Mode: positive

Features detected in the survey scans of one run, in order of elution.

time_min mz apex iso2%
17.15 640.569 8.5e1 -
17.15 707.511 8.1e1 -
17.15 399.321 7.4e1 -
17.15 625.531 7.2e1 -
17.15 392.304 6.7e1 -
17.15 426.399 6.2e1 -
17.15 716.572 6.2e1 -
17.15 385.310 5.8e1 -
17.15 528.549 3.9e1 -
17.15 555.588 3.8e1 -
17.15 679.690 3.5e1 -
17.16 466.426 1.1e2 -
17.16 549.513 9.9e1 -
17.16 439.396 9.1e1 -
17.16 595.602 9.0e1 -
17.16 607.603 8.1e1 -
17.16 623.636 7.6e1 -
17.16 660.517 7.0e1 -
17.16 369.322 4.5e1 -
17.16 195.128 4.2e1 -
17.17 610.623 1.2e2 -
17.17 423.358 9.3e1 -
17.17 551.539 7.8e1 -
17.17 647.631 6.9e1 -
17.17 554.464 6.6e1 -
17.17 102.093 5.9e1 -
17.17 377.320 5.4e1 -
17.17 472.384 5.0e1 -
17.17 758.613 4.5e1 -
17.17 804.643 4.3e1 -
17.17 509.485 1.1e2 -
17.17 624.645 9.4e1 -
17.17 371.290 7.6e1 -
17.17 368.313 7.2e1 -
17.17 526.549 7.1e1 -
17.17 500.418 6.8e1 -
17.17 692.707 5.7e1 -
17.17 651.660 5.1e1 -
17.17 732.583 4.8e1 -
17.17 718.728 4.4e1 -
17.17 777.567 3.7e1 -
17.18 463.403 1.2e2 -
17.18 527.446 1.2e2 -
17.18 490.426 8.8e1 -
17.18 714.589 6.6e1 -
17.18 497.487 6.6e1 -
17.18 358.268 4.8e1 -
17.18 291.256 4.7e1 -
17.18 359.250 4.2e1 -
17.18 720.752 3.6e1 -
17.19 518.455 1.1e2 -
17.19 540.450 1.0e2 -
17.19 547.492 9.8e1 -
17.19 558.490 9.5e1 -
17.19 411.366 7.7e1 -
17.19 422.375 6.8e1 -
17.19 582.498 6.4e1 -
17.19 367.324 5.9e1 -
17.19 623.517 5.9e1 -
17.19 611.632 5.1e1 -
17.19 349.300 5.1e1 -
17.19 406.347 4.9e1 -
17.19 355.297 4.1e1 -
17.20 429.325 1.1e2 -
17.20 380.334 9.9e1 -
17.20 425.382 8.5e1 -
17.20 597.516 8.4e1 -
17.20 462.402 7.8e1 -
17.20 638.551 7.0e1 -
17.20 547.386 5.1e1 -
17.20 702.699 5.0e1 -
17.20 537.426 4.7e1 -
17.20 542.569 4.0e1 -
17.20 427.403 3.6e1 -
17.21 521.478 1.1e2 -
17.21 662.661 1.0e2 -
17.21 492.450 1.0e2 -
17.21 559.488 9.8e1 -
17.21 661.520 6.4e1 -
17.21 683.570 5.8e1 -
17.21 637.568 4.7e1 -
17.21 426.405 4.5e1 -
17.22 513.426 1.1e2 -
17.22 499.410 1.1e2 -
17.22 489.342 9.7e1 -
17.22 555.466 9.1e1 -
17.22 486.403 8.1e1 -
17.22 703.562 7.9e1 -
17.22 583.490 7.8e1 -
17.22 471.376 7.7e1 -
17.22 435.370 7.2e1 -
17.22 383.332 5.6e1 -
17.22 597.625 4.8e1 -
17.22 768.658 4.2e1 -
17.22 369.313 4.1e1 -
17.23 660.642 1.1e2 -
17.23 408.366 9.1e1 -
17.23 541.450 8.9e1 -
17.23 549.525 8.4e1 -
17.23 644.511 8.0e1 -
17.23 583.499 8.0e1 -
17.23 381.325 7.0e1 -
17.23 666.693 6.8e1 -
17.23 511.501 6.5e1 -
17.23 659.642 5.3e1 -
17.23 719.559 5.3e1 -
17.23 349.295 4.8e1 -
17.23 745.588 4.7e1 -
17.23 453.414 9.1e1 -
17.23 640.560 9.0e1 -
17.23 512.529 7.8e1 -
17.23 652.671 7.5e1 -
17.23 417.316 7.0e1 -
17.23 554.462 6.6e1 -
17.23 751.560 6.6e1 -
17.23 649.657 6.5e1 -
17.23 661.656 4.7e1 -
17.23 355.287 4.4e1 -
17.24 702.554 1.2e2 -
17.24 394.345 8.2e1 -
17.24 609.625 7.3e1 -
17.24 696.608 7.2e1 -
17.24 476.422 7.1e1 -
17.24 795.573 4.3e1 -
17.25 459.360 1.2e2 -
17.25 532.485 1.1e2 -
17.25 478.430 1.1e2 -
17.25 491.436 1.0e2 -
17.25 451.394 9.8e1 -
17.25 464.416 9.4e1 -
17.25 674.658 8.5e1 -
17.25 420.344 8.0e1 -
17.25 641.562 7.5e1 -
17.25 474.392 6.8e1 -
17.25 790.627 5.7e1 -
17.25 583.612 5.1e1 -
17.25 291.261 4.5e1 -
17.26 509.477 1.2e2 -
17.26 547.496 1.0e2 -
17.26 423.357 1.0e2 -
17.26 673.552 7.5e1 -
17.26 688.690 6.7e1 -
17.26 500.410 6.0e1 -
17.26 215.127 4.8e1 -
17.26 680.712 4.3e1 -
17.26 251.188 3.7e1 -
17.27 616.487 1.0e2 -
17.27 533.381 8.2e1 -
17.27 659.526 8.1e1 -
17.27 313.240 7.4e1 -
17.27 713.634 5.4e1 -
17.27 691.687 4.0e1 -
17.27 369.323 3.7e1 -
17.28 505.451 1.2e2 -
17.28 450.400 8.1e1 -
17.28 490.434 7.7e1 -
17.28 678.704 6.8e1 -
17.28 434.379 4.8e1 -
17.28 674.516 3.8e1 -
17.28 544.480 8.8e1 -
17.28 688.543 6.5e1 -
17.28 471.367 5.6e1 -
17.28 215.130 5.2e1 -
17.28 355.298 4.5e1 -
17.29 517.449 1.2e2 -
17.29 652.684 6.6e1 -
17.30 479.436 1.1e2 -
17.30 558.496 1.0e2 -
17.30 664.676 1.0e2 -
17.30 533.483 9.9e1 -
17.30 453.420 8.2e1 -
17.30 512.520 7.5e1 -
17.30 733.563 6.2e1 -
17.30 716.569 6.1e1 -
17.30 700.675 5.2e1 -
17.30 719.552 4.8e1 -
17.30 541.557 3.8e1 -
17.31 532.480 1.2e2 -
17.31 702.562 1.1e2 -
17.31 513.432 1.1e2 -
17.31 588.550 1.1e2 -
17.31 455.393 1.0e2 -
17.31 577.549 8.0e1 -
17.31 567.571 7.3e1 -
17.31 488.405 6.8e1 -
17.31 352.314 5.1e1 -
17.31 539.551 4.6e1 -
17.31 525.406 4.4e1 -
17.31 336.302 4.3e1 -
17.32 493.453 1.1e2 -
17.32 747.557 9.8e1 -
17.32 523.502 9.4e1 -
17.32 688.564 9.3e1 -
17.32 526.539 7.8e1 -
17.32 655.564 7.6e1 -
17.32 474.402 6.1e1 -
17.32 500.414 6.1e1 -
17.32 577.410 5.4e1 -
17.32 498.507 5.3e1 -
17.32 505.329 4.2e1 -
17.32 844.668 3.1e1 -
17.33 670.593 1.1e2 -
17.33 579.570 9.4e1 -
17.33 672.539 7.8e1 -
17.33 732.544 7.7e1 -
17.33 737.559 6.9e1 -
17.33 736.570 6.8e1 -
17.33 406.340 5.5e1 -
17.33 679.472 4.0e1 -
17.33 358.269 3.9e1 -
17.33 229.146 3.7e1 -
17.33 427.308 3.3e1 -
17.34 685.455 1.2e2 -
17.34 621.626 8.5e1 -
17.34 467.435 8.4e1 -
17.34 630.491 6.9e1 -
17.34 714.596 6.5e1 -
17.34 354.294 6.2e1 -
17.34 403.311 5.8e1 -
17.34 704.546 5.5e1 -
17.34 661.665 5.2e1 -
17.34 631.559 1.1e2 -
17.34 554.565 1.1e2 -
17.34 612.531 1.1e2 -
17.34 630.593 1.0e2 -
17.34 475.406 9.1e1 -
17.34 411.359 6.8e1 -
17.34 688.680 6.7e1 -
17.34 582.502 6.4e1 -
17.34 497.399 6.3e1 -
17.34 595.503 6.2e1 -
17.34 744.584 5.7e1 -
17.34 717.572 5.5e1 -
17.34 649.653 5.5e1 -
17.34 625.653 4.9e1 -
17.35 603.530 1.2e2 -
17.35 684.611 1.0e2 -
17.35 623.530 8.1e1 -
17.35 689.556 8.0e1 -
17.35 457.356 6.1e1 -
17.35 102.090 6.1e1 -
17.35 647.637 5.5e1 -
17.36 494.463 1.1e2 -
17.36 537.509 8.3e1 -
17.36 619.598 7.9e1 -
17.36 581.589 7.4e1 -
17.36 395.342 7.3e1 -
17.36 425.379 6.9e1 -
17.36 635.636 6.9e1 -
17.36 474.391 6.9e1 -
17.36 569.589 5.6e1 -
17.36 484.496 4.3e1 -
17.37 601.510 1.1e2 -
17.37 595.599 9.4e1 -
17.37 540.557 8.9e1 -
17.37 624.638 8.6e1 -
17.37 712.635 7.8e1 -
17.37 678.694 7.3e1 -
17.37 699.599 6.9e1 -
17.37 554.460 5.8e1 -
17.37 525.435 5.6e1 -
17.37 381.327 5.5e1 -
17.37 724.607 5.0e1 -
17.37 327.253 3.8e1 -
17.38 582.597 1.1e2 -
17.38 534.506 1.1e2 -
17.38 523.499 1.0e2 -
17.38 633.583 9.5e1 -
17.38 591.565 8.2e1 -
17.38 554.573 8.0e1 -
17.38 671.581 7.6e1 -
17.38 948.748 6.6e1 -
17.38 448.384 6.0e1 -
17.38 789.635 4.4e1 -
17.38 677.681 4.0e1 -
17.39 585.496 8.9e1 -
17.39 405.326 7.9e1 -
17.39 761.248 7.1e1 -
17.39 500.421 6.5e1 -
17.39 553.441 6.2e1 -
17.39 431.335 6.1e1 -
17.39 726.648 6.0e1 -
17.39 790.613 5.4e1 -
17.39 597.618 5.1e1 -
17.39 661.652 5.0e1 -
17.39 761.599 4.9e1 -
17.39 706.717 4.7e1 -
17.39 531.464 1.2e2 -
17.39 503.431 1.2e2 -
17.39 466.427 1.0e2 -
17.39 612.187 8.6e1 -
17.39 613.524 8.0e1 -
17.39 716.569 5.5e1 -
17.39 182.194 4.3e1 -
17.39 962.761 4.1e1 -
17.40 501.418 1.1e2 -
17.40 587.494 1.1e2 -
17.40 664.686 7.7e1 -
17.40 512.523 6.5e1 -
17.40 322.302 4.9e1 -
17.40 583.613 4.0e1 -
17.40 614.181 3.8e1 -
17.40 406.344 3.6e1 -
17.41 596.620 1.1e2 -
17.41 904.713 1.1e2 -
17.41 530.463 1.0e2 -
17.41 772.256 8.4e1 -
17.41 773.255 6.8e1 -
17.41 909.669 6.8e1 -
17.41 747.575 6.3e1 -
17.41 686.563 5.5e1 -
17.41 702.698 5.5e1 -
17.41 682.600 5.5e1 -
17.41 918.723 4.4e1 -
17.42 475.400 1.1e2 -
17.42 670.599 1.0e2 -
17.42 865.644 9.3e1 -
17.42 640.565 8.5e1 -
17.42 761.235 7.4e1 -
17.42 471.372 6.9e1 -
17.42 313.243 6.9e1 -
17.42 660.520 6.4e1 -
17.42 749.565 5.7e1 -
17.42 511.399 5.0e1 -
17.42 758.598 4.6e1 -
17.43 517.435 1.2e2 -
17.43 636.641 1.2e2 -
17.43 505.450 1.2e2 -
17.43 688.560 1.1e2 -
17.43 467.430 9.9e1 -
17.43 540.549 9.6e1 -
17.43 489.416 9.6e1 -
17.43 397.345 9.2e1 -
17.43 598.515 9.1e1 -
17.43 394.343 8.7e1 -
17.43 638.662 7.6e1 -
17.43 671.591 7.2e1 -
17.43 624.653 7.1e1 -
17.43 498.500 5.8e1 -
17.43 448.395 4.7e1 -
17.44 424.376 1.1e2 -
17.44 674.656 9.3e1 -
17.44 408.368 8.6e1 -
17.44 774.253 5.9e1 -
17.44 624.546 5.2e1 -
17.44 866.667 4.9e1 -
17.44 741.622 4.3e1 -
17.44 874.698 4.3e1 -
17.44 413.286 4.0e1 -
17.45 510.500 1.2e2 -
17.45 547.491 1.2e2 -
17.45 481.449 9.7e1 -
17.45 537.521 9.5e1 -
17.45 541.455 9.5e1 -
17.45 821.616 9.3e1 -
17.45 643.551 8.5e1 -
17.45 837.605 6.6e1 -
17.45 830.669 5.1e1 -
17.45 336.299 4.8e1 -
17.45 689.689 3.9e1 -
17.45 616.479 1.1e2 -
17.45 393.324 8.9e1 -
17.45 627.537 8.0e1 -
17.45 693.511 8.0e1 -
17.45 488.406 6.9e1 -
17.45 610.191 6.9e1 -
17.45 714.589 6.7e1 -
17.45 338.347 5.6e1 -
17.45 717.563 4.9e1 -
17.45 349.295 4.3e1 -
17.46 646.631 1.2e2 -
17.46 558.497 1.2e2 -
17.46 642.590 1.1e2 -
17.46 513.432 1.0e2 -
17.46 459.354 9.9e1 -
17.46 540.454 9.0e1 -
17.46 644.514 7.7e1 -
17.46 511.501 6.7e1 -
17.46 652.689 6.3e1 -
17.46 383.337 5.1e1 -
17.47 465.421 1.0e2 -
17.47 777.581 1.0e2 -
17.47 764.567 8.0e1 -
17.47 630.501 7.6e1 -
17.47 436.390 5.8e1 -
17.47 623.640 5.5e1 -
17.47 745.598 4.9e1 -
17.47 787.638 4.7e1 -
17.47 434.373 4.6e1 -
17.47 539.430 4.5e1 -
17.47 687.671 3.4e1 -
17.47 831.653 3.3e1 -
17.48 424.368 1.1e2 -
17.48 662.664 1.0e2 -
17.48 778.576 8.2e1 -
17.48 593.587 7.7e1 -
17.48 405.321 6.8e1 -
17.48 486.397 5.4e1 -
17.48 702.230 5.2e1 -
17.48 702.715 4.0e1 -
